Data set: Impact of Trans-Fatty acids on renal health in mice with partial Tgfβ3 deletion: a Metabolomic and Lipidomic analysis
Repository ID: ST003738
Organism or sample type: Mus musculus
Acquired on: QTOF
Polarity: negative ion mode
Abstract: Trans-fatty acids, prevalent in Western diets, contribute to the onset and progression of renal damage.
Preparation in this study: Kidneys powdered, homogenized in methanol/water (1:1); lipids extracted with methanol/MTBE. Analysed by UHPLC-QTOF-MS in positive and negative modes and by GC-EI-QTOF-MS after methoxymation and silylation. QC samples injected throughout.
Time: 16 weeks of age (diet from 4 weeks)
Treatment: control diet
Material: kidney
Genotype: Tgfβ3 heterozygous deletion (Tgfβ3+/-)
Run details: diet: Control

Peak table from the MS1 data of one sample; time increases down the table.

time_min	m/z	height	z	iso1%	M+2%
30.34	374.955	1.4e3	-	-	-
30.36	896.954	1.2e3	-	-	-
30.36	576.862	9.4e2	-	-	-
30.38	136.863	1.9e3	-	-	-
30.38	236.929	9.3e2	-	-	-
30.38	265.971	8.9e2	-	-	-
30.39	157.931	1.3e3	-	-	-
30.39	522.973	9.7e2	-	-	-
30.39	207.921	9.2e2	-	-	-
30.41	166.924	1.2e3	-	-	-
30.41	233.945	1.1e3	-	-	-
30.43	182.898	1.1e3	-	-	-
30.43	310.962	9.9e2	-	-	-
30.44	165.938	1.1e3	-	-	-
30.44	521.991	1.0e3	-	-	-
30.48	398.883	9.6e2	-	-	-
30.49	180.913	1.5e3	-	-	-
30.49	522.972	9.3e2	-	-	-
30.51	129.940	1.2e3	-	-	-
30.51	158.939	1.2e3	-	-	-
30.51	337.205	1.1e3	-	-	-
30.51	174.997	9.2e2	-	-	-
30.53	375.951	2.4e3	-	-	-
30.53	328.956	2.2e3	-	-	-
30.53	299.934	1.7e3	-	-	-
30.53	294.887	9.2e2	-	-	-
30.54	638.953	2.4e3	-	-	-
30.54	188.947	1.4e3	-	-	-
30.54	512.968	1.3e3	-	-	-
30.54	297.901	1.1e3	-	-	-
30.56	200.940	1.0e3	-	-	-
30.58	324.891	9.8e2	-	-	-
30.59	888.935	3.2e3	-	-	-
30.59	263.869	1.1e3	-	-	-
30.59	592.835	9.5e2	-	-	-
30.61	384.983	2.6e3	-	-	-
30.61	365.889	1.5e3	-	-	-
30.61	606.038	1.2e3	-	-	-
30.63	304.983	1.0e3	-	-	-
30.64	120.991	1.0e3	-	-	-
